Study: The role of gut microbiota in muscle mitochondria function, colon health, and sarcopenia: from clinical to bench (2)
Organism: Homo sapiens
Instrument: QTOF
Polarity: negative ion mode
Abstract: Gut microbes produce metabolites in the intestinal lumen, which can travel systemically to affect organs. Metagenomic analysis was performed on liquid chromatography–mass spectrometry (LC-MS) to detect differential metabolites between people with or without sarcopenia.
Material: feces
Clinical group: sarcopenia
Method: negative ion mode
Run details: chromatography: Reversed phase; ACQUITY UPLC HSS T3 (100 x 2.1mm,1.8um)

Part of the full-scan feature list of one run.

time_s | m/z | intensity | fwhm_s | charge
737 | 434.919 | 3.2e2 | 3 | -
737 | 214.896 | 6.8e2 | 8 | -
737 | 148.968 | 5.5e2 | 12 | -
737 | 103.977 | 5.5e2 | 6 | -
737 | 213.906 | 4.5e2 | 5 | -
737 | 197.962 | 2.7e2 | 2 | -
738 | 61.989 | 1.3e3 | 7 | -
738 | 194.956 | 1.0e3 | 9 | -
738 | 276.931 | 6.5e2 | 7 | -
738 | 274.917 | 6.5e2 | 10 | -
738 | 150.938 | 5.4e2 | 8 | -
738 | 178.951 | 5.0e2 | 8 | -
738 | 240.924 | 9.1e2 | 4 | -
738 | 188.883 | 5.9e2 | 8 | -
738 | 129.870 | 5.3e2 | 8 | -
738 | 159.940 | 4.1e2 | 5 | -
738 | 242.920 | 3.4e2 | 3 | -
738 | 241.217 | 2.9e2 | 6 | -
739 | 146.966 | 1.5e3 | 5 | -
739 | 254.949 | 8.9e2 | 9 | -
739 | 201.957 | 8.5e2 | 9 | -
739 | 206.975 | 4.8e2 | 4 | -
739 | 160.936 | 3.2e2 | 3 | -
739 | 127.873 | 4.9e2 | 9 | -
739 | 114.949 | 3.6e2 | 5 | -
740 | 168.835 | 5.0e2 | 3 | -
740 | 170.833 | 4.7e2 | 4 | -
740 | 191.857 | 9.2e2 | 4 | -
740 | 189.861 | 9.2e2 | 4 | -
740 | 141.937 | 7.9e2 | 4 | -
740 | 216.880 | 6.3e2 | 4 | -
740 | 147.861 | 5.7e2 | 4 | -
740 | 218.876 | 5.3e2 | 3 | -
740 | 172.830 | 4.9e2 | 3 | -
740 | 245.895 | 3.9e2 | 3 | -
741 | 177.913 | 1.2e3 | 4 | -
741 | 145.865 | 8.8e2 | 5 | -
741 | 179.910 | 5.9e2 | 2 | -
741 | 193.855 | 4.3e2 | 3 | -
742 | 168.913 | 1.0e3 | 8 | -
742 | 170.910 | 5.9e2 | 6 | -
742 | 101.925 | 5.8e2 | 15 | -
742 | 157.863 | 5.3e2 | 11 | -
742 | 172.843 | 3.4e2 | 2 | -
742 | 166.835 | 1.1e3 | 5 | -
742 | 94.981 | 7.1e2 | 4 | -
742 | 92.928 | 7.0e2 | 5 | -
742 | 144.870 | 6.6e2 | 2 | -
742 | 146.867 | 6.5e2 | 2 | -
742 | 188.857 | 5.8e2 | 12 | -
743 | 190.853 | 1.0e3 | 5 | -
743 | 171.889 | 8.9e2 | 4 | -
743 | 955.968 | 7.9e2 | 6 | -
743 | 172.882 | 6.2e2 | 12 | -
743 | 163.839 | 4.4e2 | 6 | -
743 | 208.825 | 4.1e2 | 7 | -
743 | 200.805 | 3.7e2 | 2 | -
743 | 253.846 | 3.7e2 | 10 | -
743 | 192.849 | 3.4e2 | 2 | -
743 | 193.816 | 1.3e3 | 6 | -
743 | 158.847 | 8.9e2 | 20 | -
743 | 97.932 | 7.2e2 | 14 | -
743 | 198.808 | 5.6e2 | 9 | -
743 | 196.811 | 5.0e2 | 20 | -
743 | 295.736 | 3.4e2 | 3 | -
744 | 216.854 | 7.2e2 | 8 | -
744 | 241.793 | 6.7e2 | 13 | -
744 | 200.905 | 4.3e2 | 17 | -
744 | 203.798 | 2.6e2 | 2 | -
744 | 198.907 | 1.1e3 | 17 | -
744 | 294.853 | 2.8e2 | 5 | -
745 | 218.873 | 5.0e2 | 5 | -
745 | 243.790 | 3.5e2 | 9 | -
745 | 222.952 | 1.5e3 | 15 | -
745 | 245.895 | 1.0e3 | 6 | -
745 | 280.866 | 3.0e2 | 5 | -
745 | 277.892 | 2.9e2 | 3 | -
746 | 134.867 | 4.4e2 | 13 | -
746 | 254.855 | 3.5e2 | 8 | -
746 | 217.868 | 6.2e2 | 7 | -
746 | 115.921 | 4.4e2 | 14 | -
746 | 161.914 | 4.0e2 | 7 | -
746 | 201.905 | 3.7e2 | 14 | -
746 | 201.957 | 3.7e2 | 5 | -
746 | 199.851 | 3.5e2 | 3 | -
747 | 177.913 | 1.0e3 | 6 | -
747 | 259.816 | 7.4e2 | 12 | -
747 | 201.835 | 3.9e2 | 13 | -
747 | 178.951 | 3.5e2 | 3 | -
747 | 274.918 | 3.0e2 | 3 | -
748 | 141.937 | 4.8e2 | 7 | -
748 | 203.832 | 2.7e2 | 3 | -
749 | 268.953 | 3.5e2 | 4 | -
749 | 255.860 | 2.7e2 | 5 | -
749 | 141.017 | 4.8e2 | 14 | -
750 | 202.941 | 3.3e2 | 9 | -
751 | 146.966 | 1.1e3 | 15 | -
751 | 223.848 | 9.3e2 | 18 | -
752 | 184.885 | 4.1e2 | 11 | -
752 | 92.929 | 3.0e2 | 6 | -
753 | 143.866 | 1.4e3 | 17 | -
753 | 201.889 | 4.1e2 | 12 | -
754 | 179.842 | 8.4e2 | 14 | -
754 | 197.930 | 4.9e2 | 18 | -
754 | 981.015 | 3.5e2 | 13 | -
754 | 181.839 | 3.2e2 | 19 | -
754 | 161.843 | 2.7e2 | 3 | -
754 | 119.947 | 4.5e2 | 22 | -
754 | 189.957 | 4.0e2 | 9 | -
754 | 185.875 | 3.5e2 | 11 | -
754 | 127.871 | 6.3e2 | 9 | -
754 | 983.990 | 3.2e2 | 36 | -
754 | 363.941 | 2.7e2 | 6 | -
755 | 177.845 | 9.1e2 | 13 | -
755 | 249.978 | 3.9e2 | 10 | -
755 | 173.886 | 3.8e2 | 7 | -
755 | 170.910 | 2.9e2 | 4 | -
757 | 122.894 | 6.1e2 | 14 | -
757 | 279.233 | 3.6e2 | 5 | -
757 | 125.874 | 8.5e2 | 11 | -
758 | 101.925 | 3.3e2 | 5 | -
758 | 226.824 | 3.4e2 | 7 | -
758 | 200.805 | 2.4e2 | 4 | -
759 | 181.937 | 4.2e2 | 7 | -
760 | 374.805 | 6.5e2 | 22 | -
761 | 118.942 | 4.1e2 | 16 | -
761 | 352.823 | 1.1e3 | 20 | -
761 | 196.885 | 5.0e2 | 14 | -
761 | 168.911 | 3.1e2 | 3 | -
762 | 243.844 | 6.6e2 | 16 | -
762 | 87.926 | 5.5e2 | 20 | -
762 | 390.773 | 4.3e2 | 21 | -
762 | 488.738 | 3.6e2 | 11 | -
762 | 336.857 | 5.8e2 | 24 | -
762 | 257.924 | 4.6e2 | 21 | -
762 | 265.918 | 4.0e2 | 14 | -
763 | 151.887 | 1.5e3 | 20 | -
763 | 346.814 | 5.8e2 | 13 | -
763 | 115.921 | 4.3e2 | 8 | -
763 | 218.905 | 4.2e2 | 17 | -
763 | 113.988 | 3.5e2 | 5 | -
763 | 80.958 | 3.1e2 | 4 | -
763 | 150.938 | 7.4e2 | 26 | -
763 | 450.789 | 3.7e2 | 5 | -
764 | 178.962 | 5.9e2 | 13 | -
764 | 196.924 | 4.0e2 | 13 | -
764 | 245.864 | 3.4e2 | 5 | -
764 | 514.892 | 2.9e2 | 5 | -
764 | 251.846 | 2.9e2 | 5 | -
764 | 179.882 | 9.5e2 | 18 | -
764 | 248.845 | 6.9e2 | 20 | -
764 | 384.760 | 5.3e2 | 21 | -
764 | 271.835 | 4.2e2 | 10 | -
764 | 272.828 | 4.2e2 | 13 | -
765 | 178.951 | 1.2e3 | 22 | -
765 | 209.903 | 3.6e2 | 7 | -
765 | 101.925 | 3.1e2 | 10 | -
765 | 245.843 | 4.2e2 | 23 | -
765 | 259.839 | 4.1e2 | 3 | -
765 | 212.901 | 3.8e2 | 25 | -
765 | 332.836 | 2.5e2 | 2 | -
766 | 270.829 | 9.6e2 | 26 | -
766 | 367.788 | 6.1e2 | 20 | -
766 | 406.742 | 3.4e2 | 9 | -
766 | 195.877 | 3.2e2 | 7 | -
766 | 472.771 | 2.7e2 | 8 | -
766 | 218.886 | 5.0e2 | 18 | -
766 | 250.846 | 4.1e2 | 12 | -
766 | 1036.992 | 2.7e2 | 5 | -
767 | 368.790 | 6.0e2 | 18 | -
767 | 249.839 | 4.8e2 | 3 | -
767 | 152.917 | 5.6e2 | 22 | -
767 | 287.831 | 5.3e2 | 22 | -
767 | 183.877 | 4.7e2 | 79 | -
768 | 268.954 | 2.5e2 | 3 | -
768 | 238.888 | 7.4e2 | 13 | -
769 | 314.875 | 5.2e2 | 26 | -
769 | 162.893 | 2.9e2 | 8 | -
769 | 203.858 | 4.8e2 | 45 | -
769 | 181.938 | 3.0e2 | 4 | -
770 | 345.808 | 3.1e2 | 7 | -
771 | 226.824 | 3.8e2 | 24 | -
771 | 168.910 | 3.3e2 | 9 | -
772 | 503.701 | 5.2e2 | 15 | -
772 | 194.887 | 3.6e2 | 4 | -
773 | 238.889 | 6.5e2 | 17 | -
773 | 405.827 | 4.2e2 | 15 | -
773 | 1036.992 | 2.8e2 | 7 | -
773 | 329.841 | 6.9e2 | 30 | -
774 | 389.769 | 7.7e2 | 23 | -
774 | 305.880 | 2.8e2 | 8 | -
775 | 249.835 | 3.9e2 | 6 | -
775 | 180.831 | 4.8e2 | 43 | -
776 | 113.989 | 2.7e2 | 6 | -
778 | 200.945 | 4.1e2 | 52 | -
778 | 255.233 | 3.3e2 | 4 | -
778 | 249.840 | 4.2e2 | 4 | -
779 | 198.808 | 3.2e2 | 7 | -
779 | 124.891 | 3.4e2 | 3 | -
779 | 255.821 | 2.6e2 | 5 | -
